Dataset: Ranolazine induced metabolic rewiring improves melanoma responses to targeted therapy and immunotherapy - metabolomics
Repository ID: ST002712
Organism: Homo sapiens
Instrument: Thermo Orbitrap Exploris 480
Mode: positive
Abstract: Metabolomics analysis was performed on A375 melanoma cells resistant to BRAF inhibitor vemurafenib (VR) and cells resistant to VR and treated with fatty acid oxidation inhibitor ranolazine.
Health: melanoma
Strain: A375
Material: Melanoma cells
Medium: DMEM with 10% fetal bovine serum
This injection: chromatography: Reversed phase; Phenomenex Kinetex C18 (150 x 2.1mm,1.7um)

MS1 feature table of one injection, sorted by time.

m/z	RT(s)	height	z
99.011	1	5.5e5	-
146.980	1	3.5e5	-
140.981	1	1.0e5	-
86.506	1	9.0e4	-
359.819	1	5.6e4	-
308.898	1	4.6e4	-
139.963	2	8.1e5	-
180.990	2	7.8e5	1
144.982	2	7.6e5	-
140.962	2	4.7e5	-
305.899	2	3.8e5	-
456.168	2	2.6e5	-
114.967	2	2.4e5	-
119.029	2	2.1e5	-
98.015	2	1.7e5	-
286.892	2	1.7e5	-
246.862	2	1.6e5	-
249.593	2	1.2e5	-
210.468	2	9.2e4	-
503.158	2	8.8e4	-
69.495	2	6.9e4	-
109.023	2	7.5e5	-
115.964	2	5.5e5	-
111.969	2	5.3e5	-
328.915	2	5.2e5	-
285.894	2	2.6e5	-
114.964	2	2.1e5	-
105.016	2	1.9e5	-
127.979	2	1.3e5	-
86.006	2	1.2e5	-
158.972	2	9.9e4	-
78.500	2	9.1e4	-
193.989	2	8.3e4	-
87.506	2	7.4e4	-
72.937	2	7.2e4	-
122.964	2	6.5e4	-
403.215	2	6.1e4	-
181.994	2	5.7e4	-
138.480	2	4.3e5	-
110.520	2	2.9e5	-
112.967	2	2.7e5	-
77.500	2	1.1e5	-
125.964	2	9.6e4	-
94.012	2	9.5e4	-
197.001	2	9.5e4	-
140.951	2	8.2e4	-
143.963	2	8.1e4	-
318.792	2	7.1e4	-
168.999	2	5.0e4	-
234.947	2	4.5e4	-
90.005	2	3.9e5	-
109.522	2	2.9e5	-
264.873	2	1.2e5	-
183.982	2	9.5e4	-
125.530	2	7.8e4	-
277.860	2	7.7e4	-
160.970	2	6.6e4	-
326.920	2	6.6e4	-
138.995	2	6.0e4	-
127.972	2	5.9e4	-
67.996	3	1.2e5	-
85.076	3	1.1e5	-
160.964	3	1.1e5	-
119.536	3	9.2e4	-
109.524	3	7.1e4	-
268.264	3	6.4e4	-
69.494	3	4.9e4	-
126.972	3	6.7e5	-
96.011	3	8.9e4	-
119.014	3	6.6e4	-
224.989	3	6.2e4	-
159.121	3	5.9e4	-
114.022	3	5.6e4	-
84.960	3	4.8e4	-
223.988	3	5.7e5	-
195.993	3	5.0e5	-
167.999	3	3.8e5	-
441.189	3	1.6e5	-
224.465	3	8.2e4	-
177.980	3	8.0e4	-
196.994	3	6.0e4	-
184.989	3	5.9e4	-
179.103	3	5.9e4	-
123.964	3	5.1e4	-
114.091	3	6.3e4	-
225.196	3	6.1e4	-
295.871	3	4.9e4	-
314.277	3	4.8e4	-
113.029	4	1.6e5	-
98.016	4	1.0e5	-
185.154	4	5.6e4	-
155.967	4	5.1e4	-
101.071	4	7.5e4	-
186.131	4	4.7e4	-
457.171	4	6.2e4	-
104.522	4	5.8e4	-
144.982	5	6.4e5	-
172.956	5	6.3e5	-
119.029	5	1.6e5	-
96.011	5	9.9e4	-
69.495	5	5.2e4	-
171.102	5	6.1e4	-
170.488	5	5.3e4	-
185.117	5	5.1e4	-
90.028	5	4.4e4	-
213.149	5	4.0e4	-
211.169	5	6.0e4	-
235.960	5	5.8e4	-
184.485	5	4.8e4	-
168.102	5	4.6e4	-
72.044	5	4.2e4	-
170.961	5	4.7e4	-
97.991	5	4.7e4	-
251.929	5	4.1e4	-
100.014	6	1.6e5	-
225.185	6	4.8e4	-
141.983	6	4.4e4	-
119.029	6	9.6e4	-
192.115	6	7.1e4	-
88.023	6	5.3e4	-
153.127	6	4.6e4	-
136.076	6	4.3e4	-
417.212	6	5.2e4	-
239.149	6	6.0e4	-
255.196	6	4.7e4	-
267.195	6	4.0e4	-
113.029	7	9.7e4	-
92.006	7	3.8e4	-
112.520	7	6.1e4	-
91.054	7	4.2e4	-
243.196	7	4.1e4	-
69.045	7	3.8e4	-
101.012	8	6.0e4	-
102.536	8	5.6e4	-
83.039	8	4.7e4	-
155.994	9	4.9e4	-
227.164	9	3.8e4	-
403.219	9	3.9e4	-
197.154	9	5.1e4	-
243.159	9	4.3e4	-
257.248	9	4.2e4	-
106.992	9	4.0e4	-
118.050	9	5.4e4	-
200.201	9	4.9e4	-
72.044	9	4.4e4	-
115.050	10	4.7e4	-
149.045	10	4.3e4	-
217.191	10	4.0e4	-
219.174	10	4.9e4	-
113.030	10	6.0e4	-
88.023	10	5.7e4	-
101.012	11	4.6e4	-
97.534	11	5.8e4	-
133.050	11	4.2e4	-
279.159	12	5.1e4	-
171.101	12	5.1e4	-
270.142	12	3.8e4	-
417.212	12	4.7e4	-
198.149	13	4.5e4	-
149.956	13	7.9e4	-
95.044	13	4.4e4	-
113.096	13	3.9e4	-
99.034	14	6.4e4	-
88.023	14	5.4e4	-
87.044	14	5.5e4	-
159.963	14	4.4e4	-
251.201	14	3.9e4	-
168.102	14	3.9e4	-
81.070	15	6.9e4	-
187.096	15	4.3e4	-
227.410	16	7.6e4	-
225.060	16	4.2e4	-
110.522	16	1.3e5	-
111.039	16	7.5e4	-
72.044	16	3.9e4	-
171.102	16	4.6e4	-
88.023	17	5.2e4	-
172.152	17	4.3e4	-
303.884	17	5.8e4	-
167.107	18	5.6e4	-
159.076	18	4.1e4	-
101.011	18	3.9e4	-
142.086	19	5.6e4	-
143.070	19	5.5e4	-
283.227	19	4.3e4	-
174.112	19	4.0e4	-
88.023	19	5.6e4	-
606.920	19	6.4e4	-
186.112	20	5.4e4	-
119.086	20	7.9e5	-
171.101	22	6.1e4	-
225.912	22	4.7e4	-
95.044	22	4.0e4	-
151.096	22	4.2e4	-
78.999	22	3.8e4	-
301.474	22	6.9e4	-
117.055	22	5.3e4	-
69.070	23	8.0e4	-
88.023	23	5.7e4	-
110.522	23	8.7e4	-
